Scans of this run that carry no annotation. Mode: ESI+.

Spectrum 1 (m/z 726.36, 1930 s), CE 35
"247.35","43" "325.98","22" "350.18","27" "355.46","25" "379.44","33" "468.94","25"
"546.69","34" "564.35","38" "608.19","100" "609.38","92" "627.47","43" "628.47","50"
"635.24","39" "636.83","21" "665.48","30" "703.77","29" "707.38","66" "711.46","26"

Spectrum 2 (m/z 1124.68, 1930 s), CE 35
"863.49","3" "864.49","2" "882.51","1" "898.55","1" "899.53","1" "948.68","1"
"994.58","7" "995.62","7" "1037.75","4" "1038.63","4" "1061.63","2" "1062.72","2"
"1065.69","97" "1066.63","100" "1095.69","3" "1096.77","4" "1105.67","21" "1106.64","29"

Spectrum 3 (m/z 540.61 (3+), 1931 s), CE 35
"259.44","9" "375.27","21" "396.40","21" "423.15","7" "426.25","9" "467.49","15"
"483.65","10" "490.36","9" "504.13","10" "504.92","25" "509.25","30" "512.27","27"
"522.26","100" "523.37","29" "525.52","35" "728.03","16" "736.51","65" "915.50","27"

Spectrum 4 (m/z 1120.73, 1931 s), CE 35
"618.18","19" "722.59","22" "794.36","15" "836.47","20" "863.36","23" "878.07","46"
"879.30","34" "890.18","15" "912.34","20" "920.69","28" "922.57","19" "948.45","21"
"957.95","100" "989.90","20" "1010.72","58" "1077.79","33" "1093.59","52" "1102.22","19"

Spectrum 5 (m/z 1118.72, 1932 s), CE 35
"595.33","4" "705.31","7" "776.60","5" "792.14","9" "793.43","31" "794.42","34"
"816.65","3" "818.54","4" "836.39","5" "902.55","7" "920.67","13" "955.24","12"
"956.27","100" "968.47","3" "1064.28","4" "1081.70","5" "1082.46","4" "1100.65","3"

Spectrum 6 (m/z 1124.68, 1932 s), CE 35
"863.55","2" "864.52","2" "898.49","2" "948.68","1" "994.62","7" "995.64","6"
"1037.69","4" "1038.67","3" "1061.59","1" "1062.76","1" "1065.67","100" "1066.64","91"
"1095.65","4" "1096.73","2" "1105.65","22" "1106.64","22"

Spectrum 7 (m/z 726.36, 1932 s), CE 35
"245.44","11" "330.55","16" "365.09","13" "477.76","14" "540.34","13" "545.96","20"
"569.05","11" "607.25","16" "608.38","40" "609.31","100" "613.37","29" "614.41","18"
"627.46","61" "628.55","45" "656.22","15" "672.02","13" "680.85","14" "685.71","12"

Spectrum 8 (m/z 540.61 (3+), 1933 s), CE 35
"250.26","13" "310.71","12" "339.99","32" "359.12","27" "378.53","14" "380.22","10"
"449.93","28" "497.99","21" "499.32","21" "504.16","28" "522.26","100" "523.28","36"
"523.90","28" "626.29","34" "679.92","30" "736.21","71" "961.28","13" "985.81","15"

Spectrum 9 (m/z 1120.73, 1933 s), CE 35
"651.73","34" "756.15","25" "790.04","24" "795.74","20" "824.71","25" "836.08","66"
"863.79","25" "878.70","32" "890.16","33" "958.09","100" "958.78","34" "964.83","49"
"989.96","29" "1007.82","24" "1010.50","24" "1062.79","61" "1077.90","39" "1093.67","32"

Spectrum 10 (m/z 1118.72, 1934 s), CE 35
"497.52","5" "673.46","4" "704.53","5" "705.45","6" "776.40","4" "792.53","6"
"793.31","11" "794.44","40" "836.27","6" "876.62","6" "884.63","9" "901.88","8"
"920.47","11" "938.40","5" "954.45","25" "955.76","25" "956.49","100" "962.32","5"

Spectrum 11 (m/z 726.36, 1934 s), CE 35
"384.42","11" "387.18","9" "397.34","18" "448.19","10" "469.50","11" "470.31","17"
"535.12","17" "538.51","12" "548.45","14" "563.45","13" "564.49","9" "608.14","35"
"609.30","100" "609.91","9" "613.47","31" "627.18","75" "666.38","9" "707.58","36"

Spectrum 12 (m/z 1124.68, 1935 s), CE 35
"863.53","1" "864.54","2" "898.46","1" "899.70","1" "949.76","1" "994.52","2"
"995.65","8" "1038.69","3" "1062.66","3" "1065.92","31" "1066.68","100" "1067.69","1"
"1096.73","4" "1105.87","5" "1106.72","23"

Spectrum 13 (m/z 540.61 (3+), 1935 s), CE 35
"237.19","15" "327.03","14" "328.29","12" "339.13","11" "369.09","26" "394.32","15"
"402.33","12" "471.66","33" "481.94","36" "490.14","16" "499.09","11" "504.51","16"
"520.96","34" "522.29","100" "523.48","14" "526.15","30" "736.48","18" "1221.88","25"

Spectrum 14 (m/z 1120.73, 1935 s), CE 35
"523.71","27" "704.74","21" "778.07","21" "796.43","44" "797.68","23" "812.82","35"
"835.51","32" "890.19","26" "896.66","46" "958.01","45" "958.74","25" "989.85","67"
"1007.29","31" "1007.92","24" "1021.69","52" "1062.68","21" "1077.75","74" "1093.65","100"

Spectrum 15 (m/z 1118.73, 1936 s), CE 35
"413.41","7" "705.73","8" "743.92","17" "792.65","26" "793.47","28" "794.23","54"
"818.38","7" "835.29","10" "860.52","7" "893.56","5" "919.52","19" "920.30","17"
"954.11","6" "955.55","41" "956.51","100" "980.20","5" "1064.41","7" "1100.66","5"

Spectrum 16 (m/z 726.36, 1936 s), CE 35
"395.37","39" "466.34","20" "487.34","19" "534.50","40" "577.87","29" "581.73","41"
"608.30","100" "609.37","52" "611.76","28" "613.55","29" "627.43","84" "628.36","32"
"637.38","19" "644.78","31" "645.63","27" "685.32","22" "707.26","44" "708.35","78"

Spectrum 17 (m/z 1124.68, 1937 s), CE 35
"863.49","2" "864.59","2" "898.64","2" "948.71","1" "949.72","1" "994.56","9"
"995.62","6" "1037.63","3" "1038.64","4" "1061.67","1" "1062.70","1" "1065.65","95"
"1066.60","100" "1067.43","2" "1095.60","4" "1096.70","4" "1105.67","22" "1106.65","27"

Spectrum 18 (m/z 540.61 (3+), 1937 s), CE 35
"220.56","10" "311.23","11" "314.34","11" "315.34","18" "337.31","16" "339.53","16"
"406.37","26" "448.55","10" "452.60","12" "455.23","11" "491.35","42" "496.84","54"
"522.54","38" "523.45","19" "525.45","42" "627.22","33" "736.48","100" "808.92","14"

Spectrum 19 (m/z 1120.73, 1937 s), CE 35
"530.00","21" "604.41","14" "706.39","24" "765.35","72" "777.31","13" "778.73","12"
"856.66","12" "877.90","17" "889.69","11" "948.38","27" "957.86","34" "964.66","47"
"989.91","69" "1007.49","31" "1010.41","51" "1077.54","37" "1093.86","100" "1103.66","18"

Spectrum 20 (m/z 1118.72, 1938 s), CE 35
"457.22","9" "556.42","7" "647.60","10" "673.90","10" "759.70","10" "763.32","9"
"776.59","13" "792.29","12" "793.29","18" "794.54","79" "884.76","15" "919.46","18"
"920.25","32" "955.75","19" "956.52","100" "1064.62","19" "1082.20","26" "1100.54","14"

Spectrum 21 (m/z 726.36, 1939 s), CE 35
"238.21","14" "343.33","16" "383.42","15" "399.13","11" "554.33","32" "564.27","25"
"575.43","15" "580.44","14" "584.80","11" "608.49","71" "609.27","59" "613.39","16"
"614.54","20" "627.49","76" "628.63","86" "685.21","13" "696.51","32" "708.09","100"

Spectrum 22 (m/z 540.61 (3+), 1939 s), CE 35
"314.41","36" "328.27","93" "331.04","83" "338.14","36" "376.47","39" "408.00","87"
"431.23","58" "438.19","32" "441.03","38" "458.22","53" "491.11","80" "510.44","41"
"513.36","53" "522.11","76" "522.86","95" "524.23","49" "525.32","28" "772.13","100"

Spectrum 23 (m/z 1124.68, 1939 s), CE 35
"863.51","3" "864.51","3" "898.63","2" "899.54","2" "948.58","1" "949.55","2"
"994.56","8" "995.61","7" "1037.61","3" "1038.66","4" "1062.67","2" "1065.67","100"
"1066.66","99" "1067.65","2" "1095.62","3" "1096.83","5" "1105.69","22" "1106.68","27"

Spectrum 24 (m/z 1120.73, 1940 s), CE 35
"557.58","8" "651.64","11" "765.44","23" "777.83","27" "811.60","13" "819.90","14"
"836.47","15" "880.49","10" "885.55","8" "889.94","13" "966.71","14" "973.67","29"
"990.20","31" "994.79","10" "1008.02","42" "1010.37","72" "1084.21","38" "1093.53","100"

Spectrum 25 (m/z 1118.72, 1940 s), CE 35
"614.39","7" "682.22","4" "705.60","15" "776.37","5" "793.48","8" "794.37","47"
"813.78","16" "834.46","3" "902.40","4" "920.51","17" "955.28","4" "956.39","100"
"1100.93","3"

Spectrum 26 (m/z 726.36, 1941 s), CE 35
"315.88","12" "333.32","12" "371.98","12" "393.48","11" "474.09","13" "480.72","12"
"492.66","16" "529.55","16" "553.45","10" "608.49","52" "609.44","100" "613.52","48"
"627.44","77" "654.50","15" "679.69","19" "680.53","10" "707.20","18" "708.27","26"

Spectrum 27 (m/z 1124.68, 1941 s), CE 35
"863.61","1" "864.56","2" "898.59","1" "899.65","1" "949.66","2" "994.56","4"
"995.71","6" "1037.65","2" "1038.61","3" "1062.80","1" "1065.67","63" "1066.63","100"
"1095.70","2" "1096.74","4" "1105.70","15" "1106.65","24"

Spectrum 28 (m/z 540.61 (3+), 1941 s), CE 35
"267.94","3" "379.22","4" "431.22","9" "445.64","6" "449.52","5" "480.65","4"
"481.97","9" "491.35","30" "496.35","5" "522.21","5" "523.33","4" "525.81","11"
"626.99","6" "680.40","16" "727.90","6" "736.70","100" "1029.72","4" "1222.36","4"

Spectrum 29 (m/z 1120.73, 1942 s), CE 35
"545.55","24" "657.84","22" "750.06","25" "765.50","24" "769.77","11" "777.70","22"
"796.72","13" "878.00","33" "879.15","18" "879.80","27" "890.27","18" "912.66","15"
"989.75","32" "1007.64","100" "1010.61","16" "1084.39","30" "1093.59","77" "1101.84","15"

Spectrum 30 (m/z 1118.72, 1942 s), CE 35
"673.44","29" "685.93","11" "705.46","27" "776.44","7" "794.39","33" "803.45","4"
"848.66","16" "932.32","11" "938.43","28" "955.62","34" "956.29","100" "1057.76","10"
"1064.30","11"

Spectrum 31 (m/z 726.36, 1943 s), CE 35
"204.03","15" "250.07","12" "333.34","21" "442.26","27" "443.33","15" "501.17","13"
"527.30","13" "562.97","15" "567.23","14" "569.78","17" "590.42","25" "608.34","56"
"609.22","47" "609.88","15" "613.31","88" "627.50","100" "652.38","18" "660.77","16"

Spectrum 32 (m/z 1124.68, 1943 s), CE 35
"863.51","2" "864.59","2" "899.49","1" "949.57","2" "994.58","4" "995.61","8"
"1037.77","2" "1038.62","3" "1061.59","1" "1062.64","1" "1065.60","55" "1066.64","100"
"1067.71","2" "1095.78","4" "1096.75","2" "1105.64","11" "1106.66","26"

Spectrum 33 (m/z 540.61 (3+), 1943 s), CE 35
"315.33","44" "327.26","12" "336.96","10" "361.99","12" "375.29","15" "390.16","20"
"419.58","11" "447.25","32" "475.80","12" "479.67","14" "482.67","61" "490.13","21"
"491.14","20" "495.80","28" "512.71","24" "522.24","100" "523.26","53" "736.40","15"

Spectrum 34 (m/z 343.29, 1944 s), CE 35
"240.21","100" "325.31","4"

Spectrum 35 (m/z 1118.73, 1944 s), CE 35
"583.21","43" "619.36","7" "655.20","22" "680.19","25" "758.36","30" "793.22","20"
"794.25","100" "892.22","25" "905.54","16" "956.20","64" "1002.51","17" "1013.78","16"
"1072.03","11" "1100.46","100"

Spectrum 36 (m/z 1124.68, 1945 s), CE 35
"863.51","2" "864.65","1" "898.53","1" "899.60","2" "948.65","1" "994.07","1"
"994.67","7" "995.62","6" "1037.64","3" "1038.74","3" "1061.70","2" "1062.71","2"
"1065.66","100" "1066.64","94" "1095.58","3" "1096.70","4" "1105.71","24" "1106.64","26"

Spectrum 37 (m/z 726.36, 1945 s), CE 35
"400.34","28" "511.12","18" "514.17","19" "546.25","26" "547.55","22" "550.97","25"
"564.13","21" "608.41","51" "609.40","100" "613.18","38" "614.38","23" "627.49","63"
"628.53","36" "652.36","18" "676.96","71" "685.31","34" "707.48","44" "709.43","28"

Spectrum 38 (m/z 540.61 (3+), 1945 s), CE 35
"377.99","1" "474.49","1" "491.24","10" "497.95","3" "509.94","13" "519.15","1"
"520.71","1" "522.14","2" "523.41","1" "525.67","7" "582.78","2" "679.66","2"
"680.43","2" "735.98","2" "736.62","100" "802.40","2" "1165.65","1" "1222.03","2"

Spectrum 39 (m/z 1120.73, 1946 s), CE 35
"592.58","13" "623.67","20" "724.57","14" "779.56","14" "815.39","14" "877.94","54"
"881.43","18" "940.52","23" "948.33","22" "964.74","92" "970.22","22" "989.90","68"
"994.77","29" "1007.82","81" "1010.66","73" "1035.41","19" "1062.59","17" "1093.64","100"

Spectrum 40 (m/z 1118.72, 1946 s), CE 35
"377.43","9" "624.54","5" "682.33","30" "705.58","18" "776.47","7" "781.56","17"
"794.57","90" "918.71","21" "955.53","9" "956.54","100" "1046.70","17" "1100.22","49"

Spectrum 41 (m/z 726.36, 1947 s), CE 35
"265.90","38" "474.23","15" "475.26","15" "486.97","42" "573.49","15" "608.45","61"
"609.41","100" "612.41","27" "613.44","74" "627.50","83" "628.34","65" "634.42","20"
"653.14","17" "661.89","38" "690.40","16" "702.73","80" "707.55","51" "708.44","58"

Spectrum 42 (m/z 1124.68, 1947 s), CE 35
"863.51","3" "864.55","2" "898.64","2" "899.55","2" "967.66","1" "994.61","8"
"995.70","7" "1037.59","3" "1038.75","4" "1061.60","1" "1065.68","100" "1066.68","100"
"1067.54","2" "1077.73","1" "1095.67","3" "1096.67","3" "1105.65","22" "1106.73","27"

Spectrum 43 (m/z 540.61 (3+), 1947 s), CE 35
"301.07","19" "313.16","42" "340.31","19" "341.27","27" "360.22","24" "404.39","21"
"467.64","69" "481.47","49" "485.54","34" "491.13","100" "505.52","19" "512.74","24"
"522.45","56" "523.28","76" "526.13","26" "680.59","35" "724.59","22" "736.84","64"

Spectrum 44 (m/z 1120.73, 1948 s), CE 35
"459.26","15" "545.30","20" "738.29","13" "835.65","16" "837.71","12" "897.47","11"
"960.67","21" "989.76","75" "994.51","20" "1007.50","14" "1010.67","14" "1017.91","15"
"1062.85","50" "1064.88","15" "1081.89","12" "1093.41","100" "1102.52","11" "1104.33","14"

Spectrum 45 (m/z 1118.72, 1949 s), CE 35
"669.50","27" "680.41","18" "739.21","36" "794.52","32" "906.41","64" "919.56","42"
"930.67","20" "938.42","55" "944.51","49" "947.55","16" "956.41","99" "1008.88","100"
"1101.25","26"

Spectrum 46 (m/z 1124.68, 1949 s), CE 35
"863.57","2" "864.53","2" "898.57","2" "899.65","1" "948.64","1" "949.55","1"
"994.60","8" "995.69","7" "1037.69","4" "1038.66","4" "1061.71","2" "1062.77","1"
"1065.71","100" "1066.66","81" "1095.66","4" "1096.66","3" "1105.67","23" "1106.68","20"

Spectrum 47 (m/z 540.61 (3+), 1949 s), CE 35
"173.30","21" "177.19","17" "211.34","46" "310.19","26" "327.31","34" "434.28","43"
"449.45","12" "471.89","21" "481.37","13" "495.44","17" "496.07","14" "497.30","100"
"508.18","29" "512.63","37" "522.32","76" "665.38","20" "801.50","25" "809.32","23"

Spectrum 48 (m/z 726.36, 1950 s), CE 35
"407.92","15" "465.34","26" "530.47","19" "585.56","18" "595.48","18" "608.81","18"
"609.49","82" "613.52","70" "614.58","36" "622.43","27" "627.44","100" "628.40","25"
"681.28","13" "685.44","14" "689.19","12" "694.49","18" "703.46","13" "707.54","63"

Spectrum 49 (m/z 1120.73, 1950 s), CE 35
"475.19","30" "655.40","63" "666.36","52" "777.85","39" "819.47","36" "851.70","17"
"863.60","62" "878.07","59" "879.40","100" "935.78","24" "966.84","47" "1007.54","33"
"1010.63","27" "1046.49","33" "1063.41","33" "1077.76","37" "1093.53","40" "1102.38","33"

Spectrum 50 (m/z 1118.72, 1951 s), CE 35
"500.49","7" "585.21","15" "793.25","14" "953.56","17" "956.27","100" "971.33","17"
"980.54","22" "1100.19","20"

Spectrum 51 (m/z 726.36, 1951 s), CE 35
"332.37","19" "469.24","22" "540.40","12" "550.22","26" "564.19","40" "593.55","14"
"608.58","34" "609.38","77" "611.16","10" "613.37","69" "627.50","100" "629.00","18"
"646.79","13" "651.58","13" "680.09","13" "707.54","51" "708.32","13" "714.68","28"

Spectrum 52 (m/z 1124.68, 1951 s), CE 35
"863.43","3" "864.63","2" "898.63","1" "899.54","1" "948.70","1" "994.57","6"
"995.64","7" "1037.70","3" "1038.72","4" "1061.69","1" "1062.81","2" "1065.69","78"
"1066.66","100" "1067.58","1" "1095.63","3" "1096.65","4" "1105.62","17" "1106.62","28"

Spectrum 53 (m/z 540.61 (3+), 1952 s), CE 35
"184.20","5" "327.45","7" "339.31","7" "404.86","13" "406.63","13" "407.43","5"
"483.90","6" "491.44","8" "519.33","7" "522.45","24" "523.24","6" "582.80","6"
"679.92","11" "681.37","9" "736.62","100" "781.73","6" "1037.80","7" "1193.98","6"

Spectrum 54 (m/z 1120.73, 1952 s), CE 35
"577.29","19" "621.29","35" "654.29","19" "738.36","17" "785.82","19" "851.92","48"
"863.81","22" "867.26","29" "878.22","40" "914.61","18" "990.05","49" "1007.51","90"
"1010.66","55" "1035.52","24" "1062.71","43" "1078.98","23" "1092.31","16" "1093.64","100"

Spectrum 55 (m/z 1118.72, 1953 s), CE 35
"383.43","40" "411.22","52" "499.39","39" "679.30","40" "694.65","34" "715.03","28"
"793.20","52" "794.32","100" "827.33","50" "920.38","51" "935.62","26" "955.05","30"
"956.29","51" "1054.32","29" "1081.76","36"

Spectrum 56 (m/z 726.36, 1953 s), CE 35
"242.97","17" "371.31","10" "518.29","16" "545.17","9" "563.41","9" "564.52","28"
"587.44","18" "609.33","100" "613.56","58" "614.46","21" "627.59","55" "639.37","10"
"653.46","18" "679.68","10" "684.53","14" "689.98","12" "707.32","79" "712.16","55"

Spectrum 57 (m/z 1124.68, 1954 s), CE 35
"863.52","2" "864.53","2" "898.60","1" "899.53","2" "949.68","2" "994.63","6"
"995.64","7" "1037.71","3" "1038.67","4" "1061.84","1" "1062.81","2" "1065.69","80"
"1066.64","100" "1067.52","1" "1095.62","3" "1096.61","4" "1105.64","19" "1106.67","26"

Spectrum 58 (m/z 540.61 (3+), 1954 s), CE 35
"170.83","22" "210.23","18" "239.33","17" "298.38","20" "318.83","21" "327.30","16"
"357.73","17" "377.70","27" "411.31","18" "420.36","36" "422.70","20" "450.46","59"
"480.36","36" "490.14","100" "496.41","18" "522.12","66" "523.16","49" "736.34","17"

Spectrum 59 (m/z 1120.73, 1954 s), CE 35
"603.49","15" "604.58","16" "709.40","15" "732.27","28" "747.72","20" "765.59","32"
"781.67","14" "790.58","21" "861.83","14" "895.52","50" "912.56","39" "958.08","16"
"964.77","41" "990.00","82" "1007.59","78" "1010.50","70" "1046.86","18" "1093.67","100"

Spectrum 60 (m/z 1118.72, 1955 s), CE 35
"486.73","41" "682.36","10" "745.56","45" "758.28","52" "759.88","23" "775.53","10"
"794.39","100" "924.54","16" "956.52","19" "982.90","14" "989.65","48" "1009.14","22"
"1034.96","13" "1054.18","29"

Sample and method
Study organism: Brassica oleracea var. capitata
MS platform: LTQ-FT (Thermo Fisher Scientific)
Sample: cultivar: YR Seisyun; organism: Brassica oleracea var. capitata; tissue: leaf; treatment: 0t compost
Title: Effect of compost for cabbage metabolites
